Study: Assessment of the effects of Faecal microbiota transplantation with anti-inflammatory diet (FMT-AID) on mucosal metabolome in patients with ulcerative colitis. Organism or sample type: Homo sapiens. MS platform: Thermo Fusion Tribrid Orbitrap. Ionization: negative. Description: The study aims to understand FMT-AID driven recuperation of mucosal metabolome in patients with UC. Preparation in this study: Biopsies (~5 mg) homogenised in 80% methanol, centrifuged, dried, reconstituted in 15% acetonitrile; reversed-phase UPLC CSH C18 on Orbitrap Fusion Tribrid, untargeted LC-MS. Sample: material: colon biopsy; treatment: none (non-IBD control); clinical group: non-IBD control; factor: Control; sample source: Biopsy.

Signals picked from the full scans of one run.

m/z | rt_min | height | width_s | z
427.007 | 4.04 | 6.3e4 | 9 | 1
235.082 | 4.04 | 5.7e4 | 7 | -
400.021 | 4.04 | 5.0e4 | 9 | -
147.066 | 4.04 | 2.7e4 | 14 | -
267.055 | 4.04 | 2.4e4 | 7 | -
341.068 | 4.04 | 2.3e4 | 9 | -
380.051 | 4.04 | 2.2e4 | 35 | -
372.116 | 4.04 | 2.0e4 | 7 | -
325.033 | 4.07 | 1.7e5 | 16 | 1
418.059 | 4.07 | 3.6e4 | 9 | -
610.126 | 4.07 | 3.5e4 | 14 | -
340.043 | 4.07 | 3.1e4 | 9 | -
245.114 | 4.07 | 2.3e4 | 18 | -
205.035 | 4.07 | 2.1e4 | 42 | -
547.120 | 4.10 | 1.4e5 | 7 | -
403.049 | 4.10 | 1.3e5 | 9 | -
480.114 | 4.10 | 7.2e4 | 5 | -
712.219 | 4.10 | 5.5e4 | 5 | -
520.242 | 4.10 | 3.7e4 | 9 | -
251.104 | 4.10 | 3.4e4 | 12 | -
346.162 | 4.10 | 3.3e4 | 11 | -
627.086 | 4.12 | 2.3e5 | 9 | 1
207.077 | 4.12 | 1.1e5 | 7 | -
313.039 | 4.12 | 1.1e5 | 9 | -
190.051 | 4.12 | 8.1e4 | 9 | -
532.190 | 4.12 | 7.8e4 | 10 | -
186.903 | 4.12 | 7.4e4 | 16 | -
418.980 | 4.12 | 7.3e4 | 16 | -
258.916 | 4.12 | 5.9e4 | 21 | -
233.931 | 4.12 | 5.7e4 | 16 | -
142.914 | 4.12 | 5.5e4 | 16 | -
275.065 | 4.12 | 3.9e4 | 9 | -
465.174 | 4.12 | 3.8e4 | 12 | -
649.069 | 4.12 | 3.7e4 | 7 | -
404.015 | 4.12 | 3.7e4 | 26 | -
441.970 | 4.12 | 3.5e4 | 16 | -
326.904 | 4.12 | 3.0e4 | 17 | -
371.901 | 4.12 | 2.6e4 | 16 | -
440.021 | 4.12 | 2.5e4 | 14 | -
641.133 | 4.12 | 2.4e4 | 12 | -
144.045 | 4.12 | 2.4e4 | 12 | -
283.068 | 4.12 | 2.4e4 | 11 | -
418.030 | 4.12 | 2.2e4 | 16 | -
307.891 | 4.12 | 1.9e4 | 16 | -
176.875 | 4.12 | 1.7e4 | 16 | -
364.027 | 4.12 | 1.7e4 | 19 | -
145.931 | 4.15 | 2.3e5 | 18 | -
146.938 | 4.15 | 2.1e5 | 21 | -
285.909 | 4.15 | 1.4e5 | 16 | -
411.189 | 4.15 | 1.1e5 | 10 | 1
240.051 | 4.15 | 1.1e5 | 23 | 1
158.978 | 4.15 | 1.0e5 | 17 | 1
419.988 | 4.15 | 9.7e4 | 17 | 1
305.018 | 4.15 | 8.6e4 | 18 | -
225.897 | 4.15 | 8.4e4 | 21 | -
410.032 | 4.15 | 6.6e4 | 14 | -
242.943 | 4.15 | 5.9e4 | 14 | -
372.974 | 4.15 | 5.5e4 | 16 | -
486.232 | 4.15 | 5.2e4 | 9 | -
302.136 | 4.15 | 5.0e4 | 18 | -
294.110 | 4.15 | 4.4e4 | 12 | -
408.153 | 4.15 | 4.1e4 | 12 | -
241.892 | 4.15 | 4.1e4 | 16 | -
157.901 | 4.15 | 3.9e4 | 18 | -
363.036 | 4.15 | 3.8e4 | 57 | -
369.590 | 4.15 | 3.3e4 | 12 | -
332.146 | 4.15 | 3.3e4 | 12 | -
740.188 | 4.15 | 3.2e4 | 12 | -
343.162 | 4.15 | 3.1e4 | 9 | -
110.025 | 4.15 | 3.1e4 | 28 | -
316.151 | 4.15 | 2.9e4 | 9 | -
522.196 | 4.15 | 2.8e4 | 9 | -
440.962 | 4.15 | 2.8e4 | 17 | -
261.851 | 4.15 | 2.7e4 | 16 | -
317.045 | 4.15 | 2.7e4 | 10 | -
352.854 | 4.15 | 2.5e4 | 17 | -
408.951 | 4.15 | 2.4e4 | 17 | -
315.168 | 4.15 | 2.4e4 | 12 | -
353.896 | 4.15 | 2.3e4 | 10 | -
226.966 | 4.15 | 2.3e4 | 14 | -
373.982 | 4.15 | 2.2e4 | 17 | -
179.936 | 4.15 | 1.9e4 | 16 | -
215.140 | 4.15 | 1.9e4 | 9 | -
260.916 | 4.15 | 1.8e4 | 12 | -
119.907 | 4.15 | 1.7e4 | 14 | -
697.208 | 4.18 | 1.0e5 | 5 | -
412.257 | 4.18 | 1.0e5 | 10 | 1
490.107 | 4.18 | 9.7e4 | 5 | -
192.033 | 4.18 | 7.7e4 | 14 | -
275.880 | 4.18 | 3.2e4 | 19 | -
320.051 | 4.18 | 2.9e4 | 12 | -
116.931 | 4.18 | 2.8e4 | 25 | -
189.067 | 4.18 | 2.7e4 | 12 | -
105.960 | 4.18 | 2.1e4 | 70 | -
177.957 | 4.18 | 2.0e4 | 16 | -
459.222 | 4.18 | 1.9e4 | 10 | -
418.097 | 4.18 | 1.9e4 | 38 | -
359.158 | 4.18 | 1.7e4 | 7 | -
221.947 | 4.21 | 2.2e5 | 19 | -
488.110 | 4.21 | 2.1e5 | 7 | -
